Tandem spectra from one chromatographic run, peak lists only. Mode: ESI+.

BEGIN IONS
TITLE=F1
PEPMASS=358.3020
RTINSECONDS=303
69.036 1
79.022 2
81.038 1
95.056 2
97.072 1
103.026 3
105.042 100
106.044 10
107.057 2
121.073 2
122.070 14
135.093 3
148.054 4
152.030 6
153.036 2
164.030 2
178.049 3
179.055 3
190.106 2
204.121 2
218.136 1
244.098 1
258.118 1
285.998 1
326.181 1
358.302 20
END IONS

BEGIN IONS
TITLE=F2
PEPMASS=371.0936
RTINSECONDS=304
73.014 21
91.027 8
149.022 10
151.003 3
167.035 11
169.013 5
225.027 5
250.954 2
265.005 5
266.986 51
267.986 13
268.966 28
269.967 8
270.964 3
281.039 14
282.043 5
283.019 13
284.019 3
284.998 100
285.997 24
286.994 16
299.050 40
300.051 9
301.048 6
303.010 10
304.010 4
355.063 8
356.065 3
END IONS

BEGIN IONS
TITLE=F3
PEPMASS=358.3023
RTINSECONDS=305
79.022 2
81.039 1
93.040 1
95.056 1
103.025 3
105.042 100
106.045 8
121.075 1
122.070 15
135.093 2
148.052 4
152.030 6
153.034 1
164.031 1
178.047 2
179.056 1
190.103 1
204.119 2
218.134 2
326.184 1
358.301 21
END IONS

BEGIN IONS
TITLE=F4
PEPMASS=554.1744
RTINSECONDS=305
73.014 8
91.027 4
167.034 5
207.015 10
223.047 83
224.048 18
225.027 52
226.027 10
227.024 6
266.986 14
267.987 4
281.038 21
282.039 6
284.997 47
285.998 13
286.996 6
297.071 6
299.051 69
300.051 18
301.050 12
303.008 5
355.061 100
356.062 32
357.058 21
359.020 5
371.093 13
372.094 5
373.078 4
END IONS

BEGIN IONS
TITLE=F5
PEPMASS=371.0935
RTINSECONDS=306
73.014 33
91.027 6
149.021 13
151.002 2
167.035 10
169.014 7
225.028 5
250.953 5
265.008 3
266.986 43
267.986 12
268.966 19
269.970 5
270.963 6
281.039 13
282.038 3
283.020 13
284.018 3
284.997 100
285.998 18
286.996 16
299.050 42
300.052 11
301.048 8
303.010 10
355.060 7
356.058 3
368.422 3
END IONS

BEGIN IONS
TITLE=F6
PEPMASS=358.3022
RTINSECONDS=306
73.013 1
95.055 2
103.027 1
105.042 100
106.044 5
121.075 2
122.070 15
123.074 1
130.039 1
148.052 4
152.030 3
178.054 2
190.106 1
204.120 1
218.082 1
269.972 1
275.205 1
285.994 2
287.000 1
358.300 11
END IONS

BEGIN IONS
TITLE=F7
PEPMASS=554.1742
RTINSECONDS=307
73.013 12
167.033 5
207.014 9
223.048 76
224.048 18
225.027 51
226.028 8
227.023 5
266.986 17
281.039 22
282.040 6
284.998 47
285.998 10
286.996 8
297.071 4
299.051 68
300.052 20
301.048 11
303.011 6
355.061 100
356.062 35
357.060 18
359.019 7
371.094 13
372.094 4
373.080 7
513.261 6
539.239 6
END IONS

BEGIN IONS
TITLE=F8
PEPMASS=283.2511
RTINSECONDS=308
67.021 17
79.020 18
81.039 50
83.052 51
93.040 78
95.055 100
97.035 25
97.071 57
99.050 19
102.064 18
107.057 77
109.072 46
111.051 16
111.088 26
112.093 16
121.075 88
125.072 19
135.093 79
136.095 18
139.086 50
149.109 87
151.126 28
153.105 53
163.126 49
177.145 33
191.165 17
209.174 19
247.225 17
END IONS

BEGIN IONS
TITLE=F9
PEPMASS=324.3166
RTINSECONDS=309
69.036 6
71.051 8
79.022 3
83.053 9
88.081 17
95.055 4
97.036 4
97.072 9
100.046 4
109.072 3
114.064 5
121.075 7
135.093 6
142.099 9
156.116 21
158.130 4
170.134 22
184.149 19
185.153 4
198.167 12
212.184 6
212.221 3
226.202 6
240.215 3
254.234 8
268.251 4
282.268 3
324.316 100
END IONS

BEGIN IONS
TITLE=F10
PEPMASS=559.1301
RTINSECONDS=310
177.068 12
193.100 6
210.129 2
223.046 6
224.047 4
225.029 4
225.045 5
227.024 6
253.126 3
282.039 2
286.000 2
286.996 7
295.176 2
296.177 2
299.050 3
300.052 3
301.049 7
309.196 3
355.059 3
356.062 3
357.061 11
358.061 4
373.090 3
513.261 3
538.387 2
557.253 25
557.376 3
559.130 100
END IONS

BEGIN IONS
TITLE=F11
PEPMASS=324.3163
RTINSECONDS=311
69.036 3
71.052 6
83.054 6
86.030 3
88.081 17
95.056 2
97.035 3
97.072 7
107.059 2
111.053 4
114.064 5
121.077 3
128.080 2
135.092 3
142.100 5
149.109 4
156.116 21
170.133 23
171.136 3
184.150 11
198.166 11
212.186 7
226.200 6
240.217 3
254.234 6
268.248 4
282.264 2
324.316 100
END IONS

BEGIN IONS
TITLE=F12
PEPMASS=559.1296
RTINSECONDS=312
91.024 3
177.068 37
193.100 7
207.082 5
223.052 3
223.113 8
224.048 3
225.038 3
226.027 3
229.178 3
237.132 3
253.129 4
265.161 4
286.000 4
286.997 4
295.176 10
299.048 3
300.053 5
301.052 6
355.065 5
356.062 6
357.059 6
358.059 7
521.254 3
534.261 6
539.237 4
557.250 25
559.128 100
END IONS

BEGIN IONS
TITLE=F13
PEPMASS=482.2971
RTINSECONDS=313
144.079 2
299.049 1
364.313 100
365.318 26
366.320 4
400.292 39
401.294 13
402.291 15
403.293 2
446.318 14
447.321 5
482.296 2
END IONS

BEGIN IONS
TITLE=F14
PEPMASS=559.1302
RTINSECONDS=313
116.026 4
177.069 49
178.072 5
193.101 7
207.082 11
223.046 10
223.113 8
225.045 8
226.028 4
253.133 3
284.997 3
285.996 5
286.997 6
295.176 11
299.058 6
301.047 9
302.048 3
309.190 6
339.208 4
357.060 8
358.060 6
385.254 4
556.359 3
557.250 30
559.130 100
END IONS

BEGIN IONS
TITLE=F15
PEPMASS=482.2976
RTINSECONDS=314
223.048 1
225.026 2
299.050 1
364.313 100
365.317 23
366.321 3
400.292 48
401.294 15
402.290 15
403.292 3
446.318 15
447.322 4
482.300 3
END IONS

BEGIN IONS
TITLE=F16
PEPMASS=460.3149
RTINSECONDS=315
93.039 3
97.036 3
102.062 6
120.074 3
131.061 3
144.078 3
162.088 8
168.046 3
223.050 3
225.025 8
281.039 4
299.048 9
350.296 4
364.313 100
365.316 23
366.323 5
392.309 48
393.311 10
394.316 3
400.291 50
401.293 16
402.290 15
403.287 6
424.335 4
428.287 17
429.287 5
430.286 13
460.315 4
END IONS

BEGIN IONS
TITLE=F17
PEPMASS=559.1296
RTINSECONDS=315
101.043 4
177.067 37
193.101 9
207.080 8
223.050 5
223.115 9
224.047 6
225.027 5
253.127 4
265.162 4
283.035 4
285.000 6
286.996 4
295.176 11
309.191 3
337.222 3
355.061 5
356.063 4
357.057 12
358.057 3
385.248 3
534.249 5
556.512 3
557.250 13
557.387 3
557.418 7
559.132 100
END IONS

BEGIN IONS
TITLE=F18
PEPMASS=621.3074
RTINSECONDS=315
125.966 2
269.923 2
289.933 4
290.917 2
291.928 2
329.948 2
331.945 7
351.952 5
353.947 2
373.957 2
393.964 13
395.960 2
413.971 8
415.967 8
455.983 11
457.980 4
475.991 12
477.986 22
478.982 2
533.254 3
535.269 100
536.272 38
537.275 6
540.004 57
541.008 6
558.015 18
559.019 2
621.307 73
END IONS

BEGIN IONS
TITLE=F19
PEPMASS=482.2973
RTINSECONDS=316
223.048 1
364.313 100
365.317 28
366.318 3
400.291 24
401.294 9
402.289 7
403.294 2
446.320 16
447.319 3
482.295 2
END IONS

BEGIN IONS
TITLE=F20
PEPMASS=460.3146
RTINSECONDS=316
73.013 2
102.062 6
144.079 5
162.090 14
171.072 2
177.069 2
207.017 3
223.045 6
225.027 12
281.042 3
299.051 8
350.295 3
364.313 100
365.315 26
366.315 4
388.287 2
392.308 33
393.314 9
394.320 2
400.290 21
401.292 3
402.288 9
424.332 3
428.288 12
429.288 4
430.285 5
458.319 2
460.317 3
END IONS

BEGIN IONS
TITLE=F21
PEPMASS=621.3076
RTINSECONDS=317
289.931 1
331.945 2
351.953 2
393.964 4
413.970 3
415.968 3
455.983 4
457.979 1
475.990 4
477.986 7
489.262 2
506.229 2
507.271 1
517.259 2
533.252 4
534.257 2
535.269 100
536.272 38
537.275 7
540.004 19
541.006 2
545.252 1
558.015 6
605.277 1
621.307 77
END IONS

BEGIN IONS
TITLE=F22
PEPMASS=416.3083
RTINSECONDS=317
95.055 2
107.057 3
119.058 4
135.093 3
137.110 3
374.258 73
375.261 15
413.310 2
416.307 100
END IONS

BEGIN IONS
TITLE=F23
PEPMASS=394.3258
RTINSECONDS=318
70.031 13
95.054 4
97.035 3
109.073 3
116.044 100
117.047 3
119.057 3
121.073 3
133.081 3
135.097 2
145.077 3
158.096 10
159.099 2
330.267 2
352.273 11
353.286 3
394.329 4
END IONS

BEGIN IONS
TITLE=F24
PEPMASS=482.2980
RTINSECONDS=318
143.070 1
223.049 3
224.047 3
225.026 5
226.026 2
227.027 2
237.061 2
238.066 3
239.067 3
299.052 2
300.052 2
301.050 3
361.015 2
364.312 100
365.316 23
366.319 3
400.291 4
402.294 2
446.317 20
447.317 3
480.369 2
480.419 1
END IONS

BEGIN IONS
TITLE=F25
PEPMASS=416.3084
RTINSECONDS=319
95.055 1
107.058 1
109.040 1
109.072 1
119.060 2
121.074 1
125.071 1
133.075 2
135.090 1
137.073 1
138.027 2
145.078 2
171.057 1
178.104 1
187.057 1
374.259 77
375.260 17
376.265 3
416.307 100
END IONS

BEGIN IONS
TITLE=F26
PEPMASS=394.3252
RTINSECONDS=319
70.031 16
71.033 2
81.038 3
93.039 1
95.057 2
97.074 1
105.041 3
109.074 2
116.044 100
117.048 8
121.075 4
135.091 3
158.096 9
159.100 1
163.130 1
306.265 2
352.275 10
353.280 2
END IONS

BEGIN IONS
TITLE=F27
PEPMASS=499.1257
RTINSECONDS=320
223.044 3
225.028 3
225.048 8
226.025 4
227.030 3
237.065 14
238.063 4
239.063 9
240.062 10
241.056 3
299.048 3
299.189 3
300.046 3
301.048 6
343.010 6
344.004 3
357.059 3
359.018 3
360.032 3
361.017 13
363.012 3
436.244 5
437.250 3
467.249 10
468.259 3
496.447 4
497.256 3
499.124 100
END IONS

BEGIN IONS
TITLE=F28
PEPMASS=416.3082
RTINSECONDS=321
91.024 1
93.040 2
95.056 1
105.042 2
121.072 1
133.077 2
135.093 2
138.028 3
145.079 1
147.093 1
161.075 1
161.109 1
187.056 3
277.196 1
374.260 77
375.263 22
376.272 2
416.308 100
END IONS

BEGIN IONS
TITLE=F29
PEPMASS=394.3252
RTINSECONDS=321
70.032 20
71.038 2
81.037 4
83.053 2
95.056 2
109.071 2
116.043 100
117.046 7
118.045 2
121.074 5
123.091 2
135.093 2
158.096 11
352.278 7
353.281 1
392.276 1
392.387 2
END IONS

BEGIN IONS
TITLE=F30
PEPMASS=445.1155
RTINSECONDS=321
73.014 41
91.026 15
93.040 17
95.056 13
107.057 19
109.073 26
121.075 17
133.077 12
135.093 31
147.040 12
149.021 66
167.034 48
175.128 14
187.057 41
203.162 18
213.073 27
223.047 13
225.027 42
227.089 15
279.122 18
324.973 14
341.009 40
342.013 20
342.984 21
359.020 100
360.021 26
361.019 21
443.349 14
END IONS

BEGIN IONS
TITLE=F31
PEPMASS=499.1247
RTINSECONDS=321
167.034 4
181.058 4
195.080 3
223.048 4
225.029 6
226.029 3
227.027 3
237.062 8
238.065 5
239.060 11
299.050 3
301.048 4
343.012 4
344.989 3
347.156 6
361.021 10
362.017 6
399.182 3
400.276 3
431.084 3
436.250 4
467.252 13
468.255 3
481.267 4
482.270 3
496.450 4
497.261 3
499.125 100
END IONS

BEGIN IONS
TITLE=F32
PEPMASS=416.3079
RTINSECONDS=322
92.018 1
105.040 2
107.061 2
109.074 1
123.089 2
133.073 2
138.028 1
149.108 1
161.112 3
177.144 1
183.100 1
187.056 1
277.199 2
374.259 77
375.261 17
376.267 3
416.308 100
END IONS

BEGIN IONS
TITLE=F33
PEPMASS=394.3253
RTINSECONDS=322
69.035 3
70.031 25
71.035 2
97.071 2
109.074 2
116.044 100
117.048 4
121.074 3
135.092 4
145.075 2
158.096 14
159.096 2
172.056 3
233.189 2
237.207 2
352.275 8
392.377 3
END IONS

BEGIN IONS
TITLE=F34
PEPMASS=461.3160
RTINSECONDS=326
93.039 8
95.056 14
105.041 12
107.058 8
109.072 10
121.075 9
133.075 12
135.092 11
145.077 9
147.093 12
155.062 8
159.098 10
161.109 14
171.060 10
173.112 12
175.127 7
187.057 53
187.129 7
199.058 13
213.072 11
225.030 8
225.076 14
227.089 11
253.107 9
265.110 8
299.051 7
459.324 24
461.319 100
END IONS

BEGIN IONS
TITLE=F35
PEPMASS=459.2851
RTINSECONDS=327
81.039 25
93.039 15
95.056 29
105.042 25
109.074 25
119.059 29
121.074 27
123.055 22
123.089 19
133.077 24
135.093 20
145.078 20
147.097 24
159.094 44
161.041 15
161.113 28
171.059 44
187.055 100
187.128 20
188.058 27
197.078 17
199.057 22
201.146 24
203.160 15
211.091 20
225.074 33
227.088 30
253.107 30
END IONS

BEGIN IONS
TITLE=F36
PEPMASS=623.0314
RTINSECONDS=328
125.965 4
289.931 5
290.916 4
291.928 4
331.944 10
333.940 4
351.952 7
353.948 4
373.956 4
393.964 18
395.960 4
413.971 14
415.966 11
455.983 15
457.979 5
475.989 19
477.985 34
478.981 4
535.269 3
540.004 85
541.007 10
558.015 27
591.296 5
623.031 100
END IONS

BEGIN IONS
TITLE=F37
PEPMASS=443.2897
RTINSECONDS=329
81.038 8
95.055 11
105.041 6
107.056 9
109.073 6
119.059 10
121.074 12
123.090 8
133.075 10
135.093 17
145.075 5
147.093 5
149.109 8
157.079 5
159.092 9
161.110 7
171.057 6
173.114 5
175.127 12
187.055 22
187.128 6
189.149 5
195.059 5
203.162 7
227.091 8
239.093 6
287.225 13
441.363 100
END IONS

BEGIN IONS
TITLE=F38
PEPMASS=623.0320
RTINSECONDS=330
269.924 4
289.931 5
329.948 4
331.944 10
351.952 8
353.947 5
393.964 20
395.961 4
413.971 12
415.965 11
455.983 17
457.979 5
475.990 19
477.986 32
478.985 4
540.004 85
541.006 9
558.015 28
623.032 100
END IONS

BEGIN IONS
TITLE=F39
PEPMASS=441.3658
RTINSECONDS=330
81.037 7
93.039 3
95.056 7
107.056 4
109.072 5
121.075 8
133.076 4
135.057 4
135.093 13
137.109 3
147.093 5
149.073 6
149.111 3
159.093 2
161.112 3
163.094 4
175.126 4
177.145 3
187.057 6
189.145 6
191.160 3
233.175 8
235.152 6
255.197 3
287.224 9
423.356 6
439.358 3
441.366 100
END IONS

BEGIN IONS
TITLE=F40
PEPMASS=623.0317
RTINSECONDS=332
289.931 7
291.927 4
331.944 8
351.951 8
353.946 4
373.958 4
393.964 20
413.971 12
415.967 12
455.983 16
457.979 5
475.989 17
477.986 34
478.985 4
540.004 82
541.006 9
558.016 25
623.032 100
END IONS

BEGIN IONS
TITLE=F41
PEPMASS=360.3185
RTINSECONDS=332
79.022 1
102.061 2
103.025 3
105.042 100
106.044 7
107.052 1
122.070 19
143.061 1
145.076 1
148.998 2
256.253 4
268.291 1
360.318 30
END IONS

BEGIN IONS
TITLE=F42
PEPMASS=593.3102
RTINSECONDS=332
95.055 1
221.099 1
435.217 2
449.241 1
460.230 3
461.229 3
461.268 2
462.236 2
463.207 4
477.219 2
478.230 3
505.210 2
523.272 1
533.251 21
534.256 8
535.245 2
550.256 7
551.264 57
552.267 18
553.274 4
565.271 2
565.311 2
575.302 7
576.310 3
590.443 1
591.263 1
591.436 4
593.311 100
END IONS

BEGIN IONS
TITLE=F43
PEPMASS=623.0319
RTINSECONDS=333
269.924 4
289.931 5
331.944 10
351.951 7
393.964 18
413.971 12
415.967 12
455.983 16
457.978 5
475.990 16
477.986 31
478.987 4
540.004 81
541.007 9
558.015 27
623.031 100
END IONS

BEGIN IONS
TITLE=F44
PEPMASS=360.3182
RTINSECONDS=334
79.022 2
95.055 2
103.025 2
105.041 100
106.046 12
122.070 17
123.073 3
149.001 1
256.250 7
257.256 2
282.265 1
360.318 31
END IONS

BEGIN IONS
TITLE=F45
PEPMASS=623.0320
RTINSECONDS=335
287.935 3
289.932 6
290.916 3
291.927 3
331.945 10
351.951 7
353.948 4
393.964 19
413.971 11
415.966 12
455.984 15
457.978 5
475.990 20
477.986 32
540.005 84
541.005 9
558.014 28
623.032 100
END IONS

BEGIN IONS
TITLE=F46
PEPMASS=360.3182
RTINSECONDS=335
79.023 2
95.056 1
103.025 2
105.042 100
106.045 10
109.072 2
122.070 16
123.074 1
256.250 5
360.318 26
END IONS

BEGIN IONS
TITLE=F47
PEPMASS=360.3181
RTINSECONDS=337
79.022 2
81.036 1
103.026 3
105.042 100
106.045 8
122.070 16
123.074 2
256.251 5
257.253 1
360.317 24
END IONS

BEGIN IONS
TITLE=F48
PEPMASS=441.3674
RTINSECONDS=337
81.038 5
91.023 3
95.057 8
105.042 3
107.057 6
109.073 8
119.059 4
123.089 5
133.077 4
135.091 8
137.108 7
147.093 4
149.072 8
149.110 7
159.093 6
161.109 4
175.127 4
177.143 5
189.145 8
191.161 6
219.161 3
225.074 3
233.174 7
235.154 5
287.225 12
288.228 7
423.354 5
441.367 100
END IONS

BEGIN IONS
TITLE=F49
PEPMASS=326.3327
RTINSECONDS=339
88.044 3
95.055 2
102.062 3
109.073 1
116.077 1
144.115 1
158.132 3
186.166 1
197.117 1
256.250 46
257.254 8
282.304 1
326.332 100
END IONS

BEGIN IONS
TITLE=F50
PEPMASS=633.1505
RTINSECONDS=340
73.014 5
223.048 10
224.050 4
225.028 4
225.046 4
226.027 2
227.022 3
281.042 2
283.037 3
284.998 6
285.998 3
286.995 5
299.051 7
300.051 4
301.049 6
355.061 11
356.062 10
357.060 20
358.059 4
359.020 2
359.059 2
361.019 7
371.095 2
372.096 2
373.092 2
431.085 2
630.239 4
633.149 100
END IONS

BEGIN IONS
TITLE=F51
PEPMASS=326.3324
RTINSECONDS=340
71.053 1
74.026 1
83.051 1
88.044 2
102.063 2
111.089 1
116.079 1
130.096 1
144.116 1
158.131 1
172.149 1
186.167 1
256.250 41
257.253 7
258.258 1
326.332 100
END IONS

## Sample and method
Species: Moorena sp.
MS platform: impact HD
Latitude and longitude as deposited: 14.28 S, 170.64 W
Material: cyanobacterial biomass
Setting: American Samoa
Extract: dichloromethane-methanol (2:1)
Dataset: Moorena bouillonii extracts
